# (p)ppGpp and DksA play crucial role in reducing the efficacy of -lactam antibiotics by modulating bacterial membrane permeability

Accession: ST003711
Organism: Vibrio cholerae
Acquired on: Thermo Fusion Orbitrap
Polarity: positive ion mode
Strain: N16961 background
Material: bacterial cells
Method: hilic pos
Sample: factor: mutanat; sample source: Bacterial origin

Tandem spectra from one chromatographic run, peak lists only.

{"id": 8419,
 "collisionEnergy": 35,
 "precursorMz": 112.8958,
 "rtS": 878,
 "ms2": [[112.8960, 100], [96.9973, 70], [84.0944, 69], [83.9514, 79], [55.0771, 67]]}

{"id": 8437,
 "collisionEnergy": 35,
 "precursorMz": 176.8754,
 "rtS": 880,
 "ms2": [[176.8759, 100], [148.8943, 28], [108.0852, 28], [106.8992, 29], [73.0925, 25]]}

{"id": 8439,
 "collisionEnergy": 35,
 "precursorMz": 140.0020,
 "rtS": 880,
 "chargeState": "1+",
 "ms2": [[130.9074, 53], [127.9258, 53], [120.0618, 54], [82.9115, 44], [80.9015, 47], [69.0338, 100], [67.0288, 49], [57.0704, 47]]}

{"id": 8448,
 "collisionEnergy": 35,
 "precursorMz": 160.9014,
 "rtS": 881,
 "ms2": [[160.9018, 100], [100.8757, 72], [76.9431, 80], [56.9995, 68]]}

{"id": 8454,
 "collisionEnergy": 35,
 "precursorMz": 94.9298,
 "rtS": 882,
 "ms2": [[88.5905, 89], [82.2860, 95], [72.7803, 90], [62.8296, 100]]}

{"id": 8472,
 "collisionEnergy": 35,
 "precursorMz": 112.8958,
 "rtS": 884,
 "ms2": [[112.8962, 100], [94.1251, 51], [91.5594, 47], [86.6196, 47], [76.2309, 46], [71.7485, 48], [69.7654, 43]]}

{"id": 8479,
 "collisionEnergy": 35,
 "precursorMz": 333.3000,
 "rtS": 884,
 "ms2": [[326.9081, 64], [282.9843, 68], [150.0014, 71], [149.9945, 100], [149.9802, 79], [149.8424, 64], [71.0859, 78], [61.0562, 58], [59.0495, 92], [54.9853, 56]]}

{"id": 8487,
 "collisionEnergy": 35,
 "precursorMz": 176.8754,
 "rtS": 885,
 "ms2": [[176.8759, 100], [173.5476, 55], [169.6745, 22], [97.3929, 20], [72.2268, 21], [61.3010, 20], [54.6908, 24], [50.9550, 22]]}

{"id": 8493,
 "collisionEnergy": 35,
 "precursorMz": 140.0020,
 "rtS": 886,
 "ms2": [[122.1059, 27], [100.9356, 25], [99.1373, 27], [78.9911, 24], [78.9102, 26], [69.0338, 100]]}

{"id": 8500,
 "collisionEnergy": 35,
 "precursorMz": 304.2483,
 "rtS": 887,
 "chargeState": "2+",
 "ms2": [[516.5693, 5], [513.6286, 4], [492.3412, 4], [460.6328, 4], [345.3100, 4], [336.8046, 5], [251.6972, 5], [239.9474, 4], [231.6867, 4], [199.1700, 23], [163.9388, 4], [114.8936, 4], [113.6458, 4], [112.8960, 11], [111.1174, 100], [98.2585, 4], [83.0861, 4], [69.0703, 67], [66.8307, 4], [64.9640, 4], [63.1590, 4], [60.3493, 4]]}

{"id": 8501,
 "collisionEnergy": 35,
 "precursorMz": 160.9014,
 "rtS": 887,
 "ms2": [[160.9020, 100], [134.8270, 50], [104.9449, 50], [72.0167, 52], [63.9954, 48]]}

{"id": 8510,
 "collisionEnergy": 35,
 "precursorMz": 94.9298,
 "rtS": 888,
 "ms2": [[91.0148, 96], [90.1383, 87], [87.5633, 86], [81.6582, 95], [76.5207, 100], [67.6202, 100], [65.7087, 93], [57.4487, 87], [57.1593, 100], [54.8451, 75], [54.2130, 78], [53.5403, 83], [51.2961, 82], [51.0025, 75], [50.4912, 86]]}

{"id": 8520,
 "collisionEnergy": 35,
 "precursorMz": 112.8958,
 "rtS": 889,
 "ms2": [[112.8962, 100], [110.7535, 84], [103.3077, 78], [102.2358, 79], [66.8572, 69]]}

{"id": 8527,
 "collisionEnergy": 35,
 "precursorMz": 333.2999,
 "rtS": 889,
 "ms2": [[179.9118, 64], [176.8759, 100], [159.1806, 52], [87.1207, 58], [78.8830, 60], [59.0495, 58], [57.0702, 60]]}

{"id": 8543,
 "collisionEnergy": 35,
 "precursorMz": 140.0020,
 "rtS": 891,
 "ms2": [[118.8000, 30], [90.3888, 34], [82.1496, 31], [73.7151, 31], [71.1177, 38], [69.0338, 100], [53.2864, 33]]}

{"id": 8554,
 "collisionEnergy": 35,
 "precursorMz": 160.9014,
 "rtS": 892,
 "ms2": [[160.9016, 100], [132.9512, 80], [132.1724, 78], [127.0477, 97], [108.0531, 81], [87.0151, 68], [63.0113, 78], [60.0715, 73], [50.9008, 79]]}

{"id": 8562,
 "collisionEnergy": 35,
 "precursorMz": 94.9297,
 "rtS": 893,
 "ms2": [[90.1131, 89], [90.0888, 94], [73.9388, 100]]}

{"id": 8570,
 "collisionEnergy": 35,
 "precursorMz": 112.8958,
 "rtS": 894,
 "ms2": [[112.8961, 100], [107.4403, 59], [103.9999, 62], [100.2917, 69], [77.1748, 63], [74.1395, 56], [68.2123, 64], [63.4181, 58], [59.7405, 61]]}

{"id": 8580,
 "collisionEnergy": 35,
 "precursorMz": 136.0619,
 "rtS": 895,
 "ms2": [[136.0625, 100], [93.0293, 17]]}

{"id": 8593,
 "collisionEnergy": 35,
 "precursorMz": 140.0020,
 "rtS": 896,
 "ms2": [[117.2639, 28], [104.8379, 33], [103.5505, 36], [88.5995, 31], [69.0338, 100], [64.8853, 32], [53.1063, 29]]}

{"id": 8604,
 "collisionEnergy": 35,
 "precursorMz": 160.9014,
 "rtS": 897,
 "ms2": [[160.9018, 100], [150.2926, 59], [112.8443, 62], [100.4485, 66], [63.8855, 57], [57.5675, 51], [56.1936, 57], [52.8029, 74], [51.1788, 57]]}

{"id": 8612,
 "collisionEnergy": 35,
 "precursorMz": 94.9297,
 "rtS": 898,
 "ms2": [[73.5213, 95], [55.0749, 87], [54.6021, 89], [52.3556, 100]]}

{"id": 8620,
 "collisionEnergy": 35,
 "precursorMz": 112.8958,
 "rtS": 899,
 "ms2": [[94.6114, 100], [88.3284, 97], [83.6069, 82], [70.5195, 75], [70.3302, 82], [62.5022, 78], [57.0482, 77], [56.6454, 88], [53.1108, 84], [50.3036, 79]]}

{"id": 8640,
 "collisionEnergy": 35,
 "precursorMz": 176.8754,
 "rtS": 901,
 "ms2": [[176.8758, 100], [173.1171, 22], [154.5672, 22], [125.4689, 19], [102.7812, 26], [81.4989, 21], [78.6397, 22], [75.0131, 20], [65.4946, 26], [60.1075, 21], [50.8664, 20]]}

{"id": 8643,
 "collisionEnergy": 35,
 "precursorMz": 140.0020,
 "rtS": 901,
 "ms2": [[116.8424, 35], [69.0338, 100], [67.0670, 41], [61.9398, 34]]}

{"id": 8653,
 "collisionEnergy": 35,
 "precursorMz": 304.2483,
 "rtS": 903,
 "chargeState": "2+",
 "ms2": [[565.5255, 4], [294.3296, 4], [249.5583, 4], [202.5314, 4], [199.1701, 20], [190.3804, 4], [173.5467, 8], [168.8852, 4], [168.3004, 4], [139.3656, 4], [130.8594, 4], [127.7853, 4], [112.8961, 10], [111.1174, 100], [79.1349, 4], [78.3488, 3], [78.2849, 4], [78.2662, 4], [76.6643, 4], [69.0703, 71], [52.1300, 4]]}

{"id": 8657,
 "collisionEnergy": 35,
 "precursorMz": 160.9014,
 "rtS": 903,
 "ms2": [[110.9985, 87], [83.9553, 100], [74.0420, 82], [68.9193, 100], [63.0248, 86], [61.9069, 88], [58.0370, 77], [54.9002, 86]]}

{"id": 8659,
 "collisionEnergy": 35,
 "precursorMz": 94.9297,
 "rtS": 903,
 "ms2": [[88.8309, 80], [82.6497, 100], [77.7979, 84], [71.6430, 77], [57.4659, 91]]}

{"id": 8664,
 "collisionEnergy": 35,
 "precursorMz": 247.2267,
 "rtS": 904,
 "ms2": [[216.5468, 94], [153.1621, 73], [151.4791, 80], [114.8933, 100], [95.3448, 70], [94.5069, 67], [93.8047, 78], [92.4734, 81], [84.3202, 85], [78.4845, 87], [52.8184, 95]]}

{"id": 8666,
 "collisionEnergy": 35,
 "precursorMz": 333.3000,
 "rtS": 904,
 "ms2": [[268.1853, 72], [213.7549, 69], [176.8761, 79], [150.0060, 55], [149.9990, 64], [149.9923, 100], [81.9703, 55]]}

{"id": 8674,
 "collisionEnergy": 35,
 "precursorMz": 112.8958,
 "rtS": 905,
 "ms2": [[112.8962, 100], [79.9001, 67], [61.0930, 59], [54.0115, 55]]}

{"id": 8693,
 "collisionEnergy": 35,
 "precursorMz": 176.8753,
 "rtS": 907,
 "ms2": [[176.8760, 100], [168.9315, 17], [120.0709, 17], [93.0183, 19], [51.9003, 17]]}

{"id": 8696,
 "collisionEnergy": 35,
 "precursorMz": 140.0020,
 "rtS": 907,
 "ms2": [[131.9355, 38], [122.8387, 36], [69.0338, 100]]}

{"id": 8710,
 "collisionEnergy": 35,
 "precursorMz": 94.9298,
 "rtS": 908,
 "ms2": [[79.0978, 99], [78.0709, 100], [52.8971, 98]]}

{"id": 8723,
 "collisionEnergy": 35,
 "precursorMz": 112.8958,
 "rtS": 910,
 "ms2": [[105.7374, 100], [84.9077, 73], [78.1753, 75], [74.7746, 81], [72.9483, 87], [72.7804, 83], [65.1360, 75], [60.1825, 73], [56.7522, 66], [50.6146, 72]]}

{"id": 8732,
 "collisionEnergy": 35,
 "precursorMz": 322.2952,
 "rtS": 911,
 "ms2": [[271.8934, 23], [212.8526, 30], [114.8935, 32], [112.8962, 56], [111.9943, 24], [89.0600, 100], [66.0954, 23], [58.9261, 26]]}

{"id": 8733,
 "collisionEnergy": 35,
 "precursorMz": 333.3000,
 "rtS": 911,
 "ms2": [[262.2490, 75], [252.2168, 99], [210.1092, 72], [176.8758, 100], [85.1015, 83], [57.0702, 79]]}

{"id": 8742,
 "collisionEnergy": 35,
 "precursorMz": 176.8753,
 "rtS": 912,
 "ms2": [[176.8761, 100], [153.7601, 17], [113.6959, 17], [79.8830, 17], [79.3806, 17], [72.7952, 16], [71.5715, 19], [62.2078, 19]]}

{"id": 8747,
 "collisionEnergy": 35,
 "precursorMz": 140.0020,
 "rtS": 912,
 "ms2": [[132.0192, 19], [69.0339, 100], [61.0284, 20]]}

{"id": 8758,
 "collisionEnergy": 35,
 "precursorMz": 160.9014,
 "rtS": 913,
 "ms2": [[160.9018, 100], [151.8914, 60], [149.9155, 70], [140.5825, 65], [139.4552, 59], [100.3291, 63], [71.4670, 70], [64.1247, 62], [60.3633, 64], [53.7582, 64], [50.8577, 63]]}
